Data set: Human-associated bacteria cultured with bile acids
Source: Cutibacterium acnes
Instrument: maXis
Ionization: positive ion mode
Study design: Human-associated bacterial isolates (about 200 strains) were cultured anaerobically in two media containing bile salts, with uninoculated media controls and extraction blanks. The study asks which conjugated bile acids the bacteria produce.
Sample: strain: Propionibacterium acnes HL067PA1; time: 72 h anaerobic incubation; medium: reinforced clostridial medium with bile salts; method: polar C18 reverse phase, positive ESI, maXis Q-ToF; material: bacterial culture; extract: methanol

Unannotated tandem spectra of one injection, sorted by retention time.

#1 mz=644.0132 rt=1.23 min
m/z (Th) | I
:--- | :---
115.0833 | 25
136.0771 | 18
143.1176 | 34
175.1180 | 36
199.1093 | 23
215.1372 | 21
226.0746 | 18
249.1046 | 20
266.1086 | 20
292.1177 | 47
301.1092 | 19
310.1291 | 100
368.9255 | 19
394.1772 | 21
399.1809 | 19
412.1863 | 18
456.2170 | 36
487.2217 | 70
488.2211 | 33
550.2682 | 27
587.5757 | 18
644.0103 | 26

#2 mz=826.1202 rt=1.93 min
m/z (Th) | I
:--- | :---
146.0580 | 2
188.0711 | 37
189.0737 | 3
205.0974 | 10
206.0992 | 3
540.0089 | 2
622.0284 | 100
623.0320 | 16

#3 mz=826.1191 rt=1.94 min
m/z (Th) | I
:--- | :---
146.0601 | 3
188.0712 | 39
189.0743 | 4
205.0967 | 12
540.0131 | 2
622.0291 | 100
623.0317 | 15

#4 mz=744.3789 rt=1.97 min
m/z (Th) | I
:--- | :---
215.1363 | 32
237.1273 | 16
324.1836 | 10
418.2082 | 13
430.2066 | 24
431.2096 | 11
446.1986 | 27
448.2159 | 11
458.2048 | 37
476.2176 | 42
477.2281 | 11
512.2300 | 13
582.3210 | 11
660.3335 | 71
661.3428 | 28
672.3358 | 21
690.3473 | 100
691.3498 | 28
708.3585 | 10
726.3606 | 27
727.3736 | 19
744.3764 | 55

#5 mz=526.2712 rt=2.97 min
m/z (Th) | I
:--- | :---
120.0797 | 10
127.0856 | 12
155.0821 | 24
171.1486 | 7
180.1016 | 12
216.1235 | 9
217.1312 | 16
229.1562 | 100
230.1577 | 8
245.1216 | 9
286.1808 | 9
313.1552 | 10
341.1499 | 15
343.1648 | 19
353.1491 | 11
361.1713 | 8
371.1609 | 35
379.1870 | 11
383.2308 | 14
389.1716 | 7
399.2017 | 24
425.2082 | 19

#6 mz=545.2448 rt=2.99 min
m/z (Th) | I
:--- | :---
86.0942 | 35
197.1311 | 26
229.1578 | 41
263.1410 | 87
296.1950 | 41
360.1942 | 46
361.1919 | 33
407.6797 | 69
408.1785 | 28
413.6724 | 48
428.6807 | 31
446.6832 | 99
452.6789 | 53
453.1814 | 35
461.6890 | 68
464.2198 | 56
464.7168 | 31
485.2229 | 48
503.2248 | 43
503.7207 | 56
518.2286 | 100
518.7267 | 58

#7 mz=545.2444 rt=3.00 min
m/z (Th) | I
:--- | :---
86.0962 | 100
169.1351 | 33
229.1551 | 35
244.1356 | 36
263.1361 | 60
360.1913 | 63
392.1589 | 48
407.6816 | 55
413.6754 | 75
419.6756 | 49
421.1835 | 37
428.6830 | 76
446.6833 | 85
447.1784 | 57
461.6859 | 84
462.6918 | 34
464.2273 | 68
485.2260 | 72
503.2263 | 41
503.7286 | 60
518.2304 | 82
518.7314 | 86

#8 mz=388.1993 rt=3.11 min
m/z (Th) | I
:--- | :---
120.0792 | 49
166.0870 | 19
169.1354 | 15
171.1492 | 100
177.1077 | 15
197.1266 | 18
210.0890 | 14
297.1425 | 43
318.1109 | 27
320.1444 | 34
346.6747 | 18
359.6648 | 20
360.1553 | 16
360.1848 | 14
368.6728 | 40
369.1719 | 34
370.1803 | 13
375.6579 | 13
384.6671 | 30
385.6694 | 18

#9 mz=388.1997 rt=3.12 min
m/z (Th) | I
:--- | :---
86.0954 | 24
120.0799 | 37
171.1490 | 100
172.1521 | 27
177.1028 | 20
245.1255 | 27
297.1452 | 44
311.1373 | 13
320.1411 | 18
330.1486 | 13
337.1637 | 14
345.6725 | 18
346.6755 | 30
352.6533 | 18
359.1848 | 15
359.6620 | 28
361.6636 | 28
362.1569 | 15
368.6726 | 36
376.1627 | 13
384.6648 | 41
385.1626 | 19

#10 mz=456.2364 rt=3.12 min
m/z (Th) | I
:--- | :---
91.0538 | 6
119.0514 | 4
120.0797 | 9
136.0752 | 100
137.0769 | 7
141.1007 | 8
169.0961 | 4
217.1317 | 6
219.1487 | 6
229.1508 | 4
235.1440 | 36
236.1531 | 5
245.1357 | 4
286.1818 | 4
292.1305 | 5
325.1707 | 5
326.1443 | 5
336.1676 | 4
383.2318 | 7
405.2120 | 6
407.6998 | 5
440.2076 | 4

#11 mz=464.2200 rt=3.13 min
m/z (Th) | I
:--- | :---
86.0956 | 10
129.1001 | 6
136.0746 | 13
183.1145 | 5
235.1418 | 5
306.1313 | 6
316.1732 | 5
325.1212 | 6
333.1575 | 7
333.6568 | 10
336.1566 | 7
336.6622 | 6
358.1413 | 18
359.1584 | 8
377.6597 | 6
395.1843 | 7
407.6764 | 100
408.1774 | 52
408.6763 | 21
409.1837 | 11
457.1642 | 6
464.2165 | 33

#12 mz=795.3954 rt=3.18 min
m/z (Th) | I
:--- | :---
86.0590 | 13
86.0946 | 21
104.0542 | 12
120.0800 | 12
136.0760 | 20
183.1491 | 13
217.0791 | 12
229.1508 | 15
230.1140 | 17
302.1693 | 12
339.1662 | 14
410.2029 | 12
430.1390 | 12
566.8843 | 16
591.3152 | 19
597.2585 | 12
619.2919 | 18
626.3543 | 12
681.3079 | 13
752.4510 | 14
766.8629 | 12
795.4057 | 100

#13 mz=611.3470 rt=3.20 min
m/z (Th) | I
:--- | :---
86.0953 | 8
101.0722 | 6
120.0798 | 7
148.0610 | 4
169.1333 | 6
183.1525 | 4
197.1280 | 16
229.1592 | 5
242.1528 | 4
245.1133 | 100
246.1159 | 12
295.1891 | 9
296.1988 | 22
342.1805 | 14
344.1756 | 4
395.2642 | 8
427.2738 | 6
455.2694 | 6
456.2663 | 4
492.3138 | 4
583.3241 | 20
584.3227 | 7

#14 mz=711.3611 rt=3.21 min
m/z (Th) | I
:--- | :---
86.0961 | 46
102.0538 | 16
120.0774 | 11
129.1021 | 18
189.0857 | 11
226.1183 | 16
227.1069 | 12
230.1123 | 18
261.1187 | 11
278.1488 | 11
296.1563 | 12
302.1491 | 11
331.1623 | 16
396.2241 | 11
410.2051 | 10
428.2137 | 100
599.3154 | 13
617.3210 | 17
673.3312 | 19
674.3449 | 11
699.3951 | 12
706.3324 | 11

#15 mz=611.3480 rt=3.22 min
m/z (Th) | I
:--- | :---
84.0425 | 4
86.0965 | 9
101.0680 | 6
169.1331 | 5
197.1297 | 18
217.1327 | 4
245.1131 | 100
246.1177 | 10
296.1995 | 19
297.1975 | 6
342.1817 | 14
343.1836 | 4
355.1587 | 5
395.2640 | 10
427.2705 | 6
455.2558 | 4
472.2930 | 4
492.3203 | 7
555.3304 | 4
556.3414 | 4
583.3232 | 22
584.3251 | 8

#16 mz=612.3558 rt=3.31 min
m/z (Th) | I
:--- | :---
86.0950 | 14
126.0530 | 19
129.0996 | 13
171.1497 | 51
172.1517 | 13
199.1431 | 91
201.1257 | 32
227.1015 | 58
229.1173 | 17
245.1149 | 29
253.1921 | 18
292.1661 | 13
326.1677 | 12
342.1805 | 18
344.1812 | 100
345.1861 | 15
395.2685 | 24
455.2639 | 49
472.2942 | 21
555.3186 | 23
583.3201 | 54
584.3208 | 37

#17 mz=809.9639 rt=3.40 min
m/z (Th) | I
:--- | :---
86.0955 | 4
197.1319 | 5
228.1367 | 4
229.1555 | 2
245.1186 | 3
263.1378 | 22
264.1455 | 6
342.1797 | 2
360.1927 | 100
361.1939 | 24
362.1953 | 4
409.2480 | 2
440.1858 | 2
460.2637 | 3
467.2722 | 4
517.3122 | 2
638.3652 | 6
744.5775 | 2
764.4354 | 2

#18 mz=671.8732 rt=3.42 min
m/z (Th) | I
:--- | :---
86.0947 | 20
110.0702 | 8
120.0790 | 16
169.1332 | 72
195.1163 | 9
197.1284 | 53
198.1344 | 11
227.1028 | 8
296.1975 | 100
297.1982 | 15
298.2100 | 10
342.1849 | 7
342.6505 | 7
367.1716 | 11
367.2705 | 33
395.2627 | 17
396.2825 | 8
402.2026 | 8
426.2151 | 8
492.3250 | 14
579.3061 | 7
581.1708 | 10

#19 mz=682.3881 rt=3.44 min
m/z (Th) | I
:--- | :---
86.0947 | 20
120.0797 | 15
140.0681 | 11
197.1286 | 22
229.1506 | 17
230.1205 | 13
296.1917 | 11
309.1974 | 12
340.1590 | 28
360.0668 | 11
360.1921 | 100
361.1883 | 20
367.2631 | 14
410.1831 | 14
449.2048 | 12
453.2423 | 17
594.3687 | 12
625.2713 | 18
625.3099 | 12
653.3710 | 19
679.8586 | 14
680.3550 | 20

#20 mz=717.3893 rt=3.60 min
m/z (Th) | I
:--- | :---
84.0458 | 36
86.0963 | 16
120.0833 | 43
136.0773 | 15
159.1135 | 13
169.1309 | 16
200.1416 | 20
229.1530 | 18
245.1134 | 100
246.1178 | 20
250.9725 | 12
310.1415 | 15
381.2160 | 28
409.2110 | 39
410.2159 | 12
432.2367 | 12
455.2663 | 12
508.2783 | 50
509.2868 | 15
583.3229 | 50
584.3213 | 21
607.3412 | 17

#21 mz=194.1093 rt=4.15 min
m/z (Th) | I
:--- | :---
78.9762 | 5
82.9793 | 5
94.0676 | 6
98.0585 | 4
100.0774 | 7
107.0494 | 54
108.0536 | 5
118.9474 | 6
121.0994 | 5
125.0868 | 5
133.9873 | 4
134.0591 | 6
135.0428 | 100
136.0487 | 5
137.0925 | 4
141.1366 | 5
149.0586 | 7
153.1418 | 4
164.9803 | 5
171.0147 | 5
175.1357 | 5
178.9608 | 6

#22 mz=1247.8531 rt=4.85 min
m/z (Th) | I
:--- | :---
355.2639 | 2
373.2738 | 5
431.2776 | 100
432.2809 | 26
433.2839 | 4
449.2882 | 6
632.4120 | 3
839.5654 | 50
840.5687 | 26
841.5707 | 7
855.5314 | 3

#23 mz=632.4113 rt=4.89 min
m/z (Th) | I
:--- | :---
245.1549 | 2
337.2542 | 5
355.2635 | 100
356.2671 | 30
357.2697 | 6
373.2747 | 23
374.2760 | 6
410.2561 | 2
429.2328 | 2
431.2766 | 15
432.2823 | 3
437.2750 | 2
447.2426 | 16
448.2445 | 4
465.2524 | 27
466.2553 | 6
483.2612 | 5

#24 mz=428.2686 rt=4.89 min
m/z (Th) | I
:--- | :---
147.1170 | 3
199.1487 | 2
213.1642 | 2
227.1416 | 2
241.1963 | 3
245.1536 | 5
247.1711 | 2
273.1828 | 2
319.2377 | 3
337.2538 | 3
355.2638 | 100
356.2660 | 28
357.2696 | 5
373.2740 | 4
411.2185 | 5

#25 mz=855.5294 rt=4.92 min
m/z (Th) | I
:--- | :---
431.2736 | 31
432.2770 | 13
446.3422 | 6
447.2437 | 44
448.2439 | 13
449.2395 | 10
453.2602 | 17
465.2559 | 77
466.2526 | 11
470.2599 | 7
483.2607 | 23
484.2615 | 6
611.3561 | 5
614.3989 | 7
642.3748 | 12
642.8995 | 7
651.4016 | 11
652.8859 | 8
660.4083 | 5
702.7791 | 6
842.6852 | 6
855.5264 | 100

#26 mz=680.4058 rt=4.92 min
m/z (Th) | I
:--- | :---
213.1686 | 5
230.1365 | 5
355.2630 | 100
356.2668 | 26
357.2698 | 8
373.2778 | 16
374.2779 | 15
410.2538 | 12
419.2632 | 9
428.9017 | 5
431.2731 | 4
437.7802 | 15
447.2282 | 5
448.2499 | 5
465.2516 | 25
466.2509 | 5
483.2609 | 11
502.2103 | 4
540.7189 | 4
614.3964 | 5
623.4066 | 6
651.3867 | 9

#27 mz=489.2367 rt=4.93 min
m/z (Th) | I
:--- | :---
80.9461 | 18
96.0885 | 8
171.1244 | 10
200.1483 | 8
215.1835 | 12
319.2369 | 15
355.2631 | 9
393.2086 | 17
411.2168 | 17
412.2201 | 8
429.2240 | 11
431.2815 | 48
432.2840 | 12
433.2433 | 24
447.2433 | 46
448.2512 | 11
448.6696 | 8
453.2458 | 27
456.7494 | 14
465.2512 | 100
466.2618 | 10
483.2574 | 8

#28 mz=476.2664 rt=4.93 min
m/z (Th) | I
:--- | :---
206.1226 | 9
227.1785 | 8
239.1823 | 6
241.1974 | 7
242.1377 | 6
245.1502 | 6
299.2055 | 6
327.2943 | 6
355.2656 | 100
355.3192 | 7
356.2663 | 48
357.2686 | 8
373.2704 | 6
429.2337 | 8
432.2792 | 32
433.2816 | 10
437.2408 | 7
438.2484 | 11
447.2405 | 46
448.2491 | 22
465.2523 | 96
466.2538 | 19

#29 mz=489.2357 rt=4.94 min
m/z (Th) | I
:--- | :---
80.9465 | 26
107.0841 | 8
136.9184 | 6
273.1233 | 9
334.1579 | 7
361.0885 | 8
411.2213 | 34
412.2250 | 9
421.7489 | 8
422.4832 | 6
429.2390 | 49
431.2060 | 8
431.2795 | 51
433.2338 | 13
447.2407 | 69
448.2463 | 16
449.2892 | 8
453.2581 | 71
465.2535 | 100
466.2505 | 6
471.2857 | 8
483.2516 | 11

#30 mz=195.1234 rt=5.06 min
m/z (Th) | I
:--- | :---
81.0715 | 10
91.9783 | 8
99.0630 | 10
107.0484 | 87
118.0607 | 9
120.0817 | 7
123.0794 | 9
124.1135 | 6
135.0443 | 100
136.0477 | 21
153.0242 | 10
154.0723 | 13
156.9590 | 8
170.9438 | 5
170.9604 | 8
193.1386 | 9

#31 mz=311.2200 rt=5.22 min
m/z (Th) | I
:--- | :---
84.0809 | 4
92.0474 | 5
98.9868 | 4
118.9917 | 5
120.9824 | 4
128.9487 | 6
152.9500 | 4
160.9719 | 4
175.0425 | 5
178.9500 | 6
191.1055 | 5
198.9837 | 5
206.9298 | 5
214.0417 | 4
216.8688 | 4
218.1159 | 4
222.9414 | 4
231.0545 | 5
246.0664 | 4
262.9074 | 6
284.1527 | 4
311.2216 | 100

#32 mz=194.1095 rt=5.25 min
m/z (Th) | I
:--- | :---
79.0519 | 7
97.0252 | 9
98.0594 | 12
103.9918 | 7
107.0495 | 85
112.0248 | 8
118.9503 | 8
124.1066 | 7
125.9692 | 9
130.8875 | 6
134.0593 | 6
135.0441 | 100
135.0683 | 10
136.0476 | 25
137.1354 | 6
137.9690 | 12
138.0586 | 9
140.9049 | 7
149.9780 | 7
151.0637 | 5
154.0778 | 8
178.0738 | 7

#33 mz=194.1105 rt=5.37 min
m/z (Th) | I
:--- | :---
79.0536 | 6
84.9589 | 11
107.0486 | 59
133.0624 | 5
135.0441 | 100
136.0484 | 13
144.0327 | 4
148.0723 | 5
153.0365 | 7
162.8975 | 3
176.0945 | 10

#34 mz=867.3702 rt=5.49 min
m/z (Th) | I
:--- | :---
90.9768 | 3
140.0660 | 4
181.0188 | 3
211.1387 | 3
226.9498 | 3
249.9416 | 3
283.8820 | 3
287.9040 | 3
292.9482 | 3
339.2150 | 4
400.8130 | 3
437.1939 | 6
451.8759 | 3
453.1664 | 100
454.1715 | 37
455.1682 | 20
664.8054 | 3
732.7621 | 3
741.2142 | 4
746.2698 | 3
767.6973 | 4
858.8316 | 3

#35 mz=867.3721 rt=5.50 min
m/z (Th) | I
:--- | :---
158.9634 | 3
280.9115 | 2
359.0676 | 2
405.0362 | 2
437.2005 | 2
438.1969 | 3
453.1675 | 100
454.1716 | 39
455.1687 | 17
456.1641 | 4
484.8220 | 2

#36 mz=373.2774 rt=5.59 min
m/z (Th) | I
:--- | :---
99.0432 | 11
108.0015 | 12
108.0873 | 12
123.0429 | 18
131.0870 | 11
135.0827 | 13
135.1155 | 14
145.1120 | 11
147.1156 | 14
149.1375 | 30
159.1202 | 27
175.1075 | 18
189.1250 | 17
200.1524 | 21
213.1636 | 41
255.2045 | 11
261.1967 | 22
273.1881 | 14
285.9109 | 11
355.2637 | 100
356.2731 | 13
371.2100 | 11

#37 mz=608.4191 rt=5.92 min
m/z (Th) | I
:--- | :---
181.1232 | 3
215.1793 | 3
221.1588 | 2
243.2112 | 2
247.1718 | 2
321.2540 | 2
339.2690 | 4
357.2793 | 100
358.2826 | 27
359.2845 | 3
394.2641 | 2
403.2692 | 5
412.2772 | 4
412.7663 | 3
421.7793 | 2
431.2472 | 11
432.2527 | 3
449.2583 | 24
450.2632 | 4
467.2684 | 11
468.2750 | 4
608.4230 | 4

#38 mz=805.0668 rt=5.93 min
m/z (Th) | I
:--- | :---
357.2795 | 4
415.2823 | 100
416.2857 | 23
417.2888 | 3
433.2925 | 17
434.2961 | 4
608.4190 | 3

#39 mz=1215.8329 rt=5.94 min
m/z (Th) | I
:--- | :---
431.2583 | 6
432.2611 | 2
437.2651 | 9
823.5410 | 100
824.5430 | 52
825.5458 | 17
826.5455 | 3
827.5349 | 2
829.5566 | 12
830.5575 | 3

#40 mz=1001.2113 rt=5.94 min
m/z (Th) | I
:--- | :---
357.2811 | 15
358.2930 | 2
412.2758 | 3
599.4170 | 8
599.9123 | 6
600.4150 | 3
608.4194 | 100
608.9222 | 70
609.4233 | 31
609.9294 | 7
610.4182 | 4
823.5370 | 6
824.5460 | 3

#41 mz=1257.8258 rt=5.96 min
m/z (Th) | I
:--- | :---
437.2568 | 3
473.2403 | 100
474.2451 | 34
475.2388 | 29
476.2389 | 10
829.5516 | 4
865.5318 | 7
866.5283 | 3
867.5369 | 3

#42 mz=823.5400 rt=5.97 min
m/z (Th) | I
:--- | :---
413.2270 | 12
415.2756 | 5
417.3003 | 5
430.8465 | 4
431.2472 | 24
432.2860 | 6
437.1905 | 9
437.2642 | 25
449.2589 | 27
450.2538 | 13
467.2688 | 30
468.2697 | 7
485.2867 | 5
545.2906 | 4
560.8414 | 5
610.3733 | 5
619.3880 | 5
627.3917 | 7
628.4070 | 9
629.4274 | 8
755.5587 | 5
823.5381 | 100

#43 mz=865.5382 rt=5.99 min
m/z (Th) | I
:--- | :---
80.9465 | 29
82.9422 | 13
211.0291 | 6
226.9496 | 6
324.1829 | 6
339.2621 | 10
388.8928 | 6
415.2786 | 8
437.2696 | 37
449.2600 | 8
461.2321 | 6
473.2416 | 100
474.2484 | 54
475.2386 | 43
476.2385 | 11
548.9903 | 7
597.1655 | 7
653.0948 | 6
726.7768 | 6
796.0374 | 12
830.7830 | 7
832.5618 | 7

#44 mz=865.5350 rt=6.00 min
m/z (Th) | I
:--- | :---
80.9490 | 25
184.0772 | 9
322.9878 | 7
323.1629 | 7
415.2868 | 11
431.2434 | 9
437.2665 | 21
450.1834 | 7
456.2791 | 7
473.2423 | 100
474.2428 | 45
474.9886 | 13
475.2369 | 40
476.2359 | 7
504.3256 | 10
513.0659 | 7
547.3336 | 7
574.2495 | 7
634.1436 | 7
644.0026 | 7
660.4105 | 7
801.1715 | 7

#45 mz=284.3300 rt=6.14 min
m/z (Th) | I
:--- | :---
84.9581 | 9
109.1007 | 6
134.0657 | 11
135.0764 | 11
137.0012 | 11
147.1145 | 11
149.0126 | 20
159.0944 | 13
186.2210 | 10
186.9233 | 8
205.0501 | 9
221.0132 | 19
242.1424 | 11
245.0674 | 10
268.1606 | 6
282.3029 | 8
284.3276 | 100

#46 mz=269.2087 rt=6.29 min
m/z (Th) | I
:--- | :---
80.0490 | 47
102.1240 | 23
109.0991 | 30
158.0939 | 61
186.2201 | 100
200.9276 | 36
203.0680 | 33
227.0609 | 58
249.0839 | 33

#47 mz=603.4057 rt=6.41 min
m/z (Th) | I
:--- | :---
123.0444 | 6
199.0730 | 4
200.9554 | 7
210.1211 | 4
216.9246 | 5
226.9491 | 10
240.8915 | 6
263.9049 | 4
264.1740 | 4
269.0995 | 4
324.9914 | 4
342.1444 | 4
400.9198 | 6
411.1032 | 5
431.1344 | 5
461.3085 | 4
499.0675 | 6
510.8834 | 5
587.5814 | 7
600.2603 | 4
601.3348 | 4
603.4105 | 100

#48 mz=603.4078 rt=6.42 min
m/z (Th) | I
:--- | :---
130.9718 | 9
158.9616 | 12
194.9426 | 9
200.9502 | 9
249.9098 | 6
264.9356 | 5
267.0894 | 10
293.1472 | 5
340.2256 | 8
364.2061 | 5
380.8625 | 8
468.9769 | 5
488.8750 | 6
561.3688 | 11
582.3046 | 7
603.4071 | 100

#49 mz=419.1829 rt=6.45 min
m/z (Th) | I
:--- | :---
79.0522 | 6
80.9456 | 4
83.0585 | 9
90.9731 | 5
119.0871 | 6
125.0194 | 5
128.9537 | 4
143.0860 | 4
146.9827 | 16
158.9753 | 5
195.0837 | 4
198.1532 | 7
216.1078 | 9
245.0763 | 6
285.1093 | 9
311.2884 | 5
321.1424 | 25
359.2093 | 3
363.1733 | 6
403.2914 | 7
419.1838 | 100

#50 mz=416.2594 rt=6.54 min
m/z (Th) | I
:--- | :---
84.0406 | 100
90.9750 | 56
123.1120 | 80
135.0813 | 89
150.0560 | 89
157.0232 | 73
161.1366 | 96
196.1065 | 93
199.1162 | 58
221.0900 | 84
228.2331 | 73
287.0976 | 82
333.1919 | 69
344.0909 | 53
348.2962 | 82
357.2000 | 82
359.1920 | 78
410.8873 | 44
414.2917 | 76

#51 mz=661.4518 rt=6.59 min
m/z (Th) | I
:--- | :---
80.9460 | 12
90.9767 | 7
128.9524 | 11
200.9522 | 6
226.9530 | 17
252.8736 | 15
319.1855 | 6
320.8606 | 6
349.9802 | 7
360.3181 | 6
371.9641 | 7
385.2110 | 6
410.8782 | 6
422.8098 | 7
449.9636 | 5
478.3002 | 6
542.2077 | 5
562.3296 | 7
615.4092 | 7
642.3374 | 6
658.9114 | 8
661.4476 | 100

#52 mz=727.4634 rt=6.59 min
m/z (Th) | I
:--- | :---
90.9775 | 18
123.0794 | 5
142.0720 | 5
158.9711 | 9
175.0281 | 6
185.8868 | 6
195.0358 | 5
200.9492 | 4
226.9536 | 11
242.8431 | 9
264.9281 | 7
320.8566 | 5
324.8803 | 6
361.0810 | 4
395.2025 | 5
398.1225 | 5
421.2395 | 6
458.8886 | 6
545.1929 | 5
568.6462 | 6
579.3218 | 7
727.4642 | 100

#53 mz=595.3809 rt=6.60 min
m/z (Th) | I
:--- | :---
83.0585 | 3
111.0427 | 5
155.0723 | 3
178.9884 | 4
184.8873 | 8
200.9489 | 4
252.8721 | 3
255.2292 | 4
302.8464 | 4
312.3282 | 7
320.8680 | 4
321.1371 | 3
345.1454 | 5
368.2506 | 5
371.1568 | 4
392.2421 | 3
404.9829 | 3
509.2367 | 4
537.2884 | 3
576.3400 | 4
592.3997 | 5
595.3837 | 100

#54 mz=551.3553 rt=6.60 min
m/z (Th) | I
:--- | :---
140.9022 | 5
162.9051 | 4
164.9217 | 4
181.0825 | 6
184.8895 | 8
186.0886 | 6
189.0638 | 5
213.1123 | 5
214.1153 | 4
252.8797 | 5
264.1245 | 5
277.8964 | 4
283.0989 | 4
361.1766 | 4
386.3887 | 4
419.2656 | 5
465.2613 | 6
530.2353 | 5
548.0583 | 4
548.3785 | 4
548.4860 | 9
551.3563 | 100

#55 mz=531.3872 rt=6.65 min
m/z (Th) | I
:--- | :---
90.9770 | 12
135.0847 | 7
158.9636 | 6
174.0999 | 7
175.0386 | 7
175.0791 | 6
190.9234 | 19
191.0247 | 5
200.9499 | 9
223.1700 | 6
226.8810 | 6
226.9476 | 8
248.1054 | 8
322.1077 | 4
328.8709 | 8
333.1302 | 4
365.1926 | 5
456.3126 | 6
505.3080 | 8
506.3703 | 4
531.3824 | 100

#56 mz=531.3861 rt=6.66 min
m/z (Th) | I
:--- | :---
82.9472 | 11
90.9758 | 28
144.0829 | 7
186.8988 | 5
190.9916 | 7
200.9534 | 8
201.9494 | 6
215.0915 | 6
258.9274 | 7
275.1914 | 7
309.1281 | 5
314.0984 | 5
346.7932 | 6
353.7936 | 5
393.2286 | 5
447.1033 | 5
483.3662 | 5
528.3492 | 6
529.2621 | 6
529.3663 | 5
529.8249 | 6
531.3837 | 100

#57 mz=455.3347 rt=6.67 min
m/z (Th) | I
:--- | :---
103.0114 | 5
121.1065 | 5
128.9514 | 11
184.8867 | 26
186.8859 | 8
201.0468 | 6
201.2065 | 6
218.1393 | 9
252.8818 | 13
265.8883 | 7
280.1558 | 7
324.6512 | 7
344.0620 | 7
350.3382 | 5
449.9510 | 5
452.2529 | 6
453.2395 | 6
453.2769 | 7
455.3369 | 100

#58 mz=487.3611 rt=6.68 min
m/z (Th) | I
:--- | :---
80.9459 | 4
88.0737 | 3
108.0579 | 4
149.0193 | 3
157.1063 | 5
158.9608 | 3
184.8894 | 3
195.0251 | 3
216.9297 | 3
228.2322 | 6
251.1861 | 3
283.2632 | 8
300.0941 | 3
303.1867 | 4
311.2903 | 6
343.2241 | 3
390.8291 | 4
416.9795 | 3
417.3163 | 3
484.4712 | 11
485.4849 | 9
487.3619 | 100

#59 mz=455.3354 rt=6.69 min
m/z (Th) | I
:--- | :---
132.9820 | 7
147.1268 | 5
184.8898 | 21
186.8829 | 7
200.2016 | 13
203.0256 | 6
208.0676 | 6
219.2090 | 8
219.8875 | 5
252.8758 | 24
310.3109 | 6
345.1916 | 11
385.2461 | 7
449.9537 | 4
453.1458 | 4
453.3894 | 5
455.3324 | 100

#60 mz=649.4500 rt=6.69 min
m/z (Th) | I
:--- | :---
115.0727 | 4
119.0463 | 4
135.0045 | 4
174.9549 | 7
175.0326 | 4
189.0567 | 9
196.1185 | 6
222.1118 | 4
241.0777 | 6
242.9395 | 7
253.8776 | 4
326.1412 | 4
377.2538 | 10
406.7539 | 5
425.2174 | 4
451.2879 | 6
456.8398 | 5
477.1977 | 4
547.7504 | 4
609.3673 | 4
646.3064 | 6
649.4492 | 100

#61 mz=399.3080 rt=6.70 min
m/z (Th) | I
:--- | :---
128.9507 | 5
129.0172 | 5
139.0020 | 9
145.0990 | 4
157.0013 | 6
167.0725 | 6
185.0756 | 5
197.1026 | 6
249.1774 | 4
256.9970 | 2
283.2633 | 12
311.2933 | 5
340.1431 | 5
354.2644 | 5
380.3227 | 4
397.2825 | 4
399.3065 | 100

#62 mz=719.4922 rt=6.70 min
m/z (Th) | I
:--- | :---
169.0479 | 6
174.0108 | 6
174.9484 | 8
184.8921 | 5
200.9513 | 31
241.0586 | 6
242.9408 | 13
258.9391 | 5
310.8288 | 6
310.9253 | 16
310.9795 | 7
314.7936 | 5
322.2591 | 7
364.1564 | 6
378.9229 | 17
380.8187 | 9
437.1939 | 10
528.9576 | 8
703.4644 | 5
716.9973 | 6
717.4940 | 6
719.4910 | 100

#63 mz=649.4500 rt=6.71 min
m/z (Th) | I
:--- | :---
181.0296 | 8
184.8868 | 8
216.9215 | 11
239.1317 | 9
243.9433 | 10
245.9904 | 9
264.9310 | 9
283.2675 | 10
378.9066 | 9
381.8344 | 11
424.8768 | 9
488.9008 | 12
516.9688 | 9
535.1890 | 11
537.1852 | 9
567.3864 | 9
568.5360 | 9
578.4180 | 11
589.3283 | 9
601.3973 | 9
646.2840 | 9
649.4476 | 100
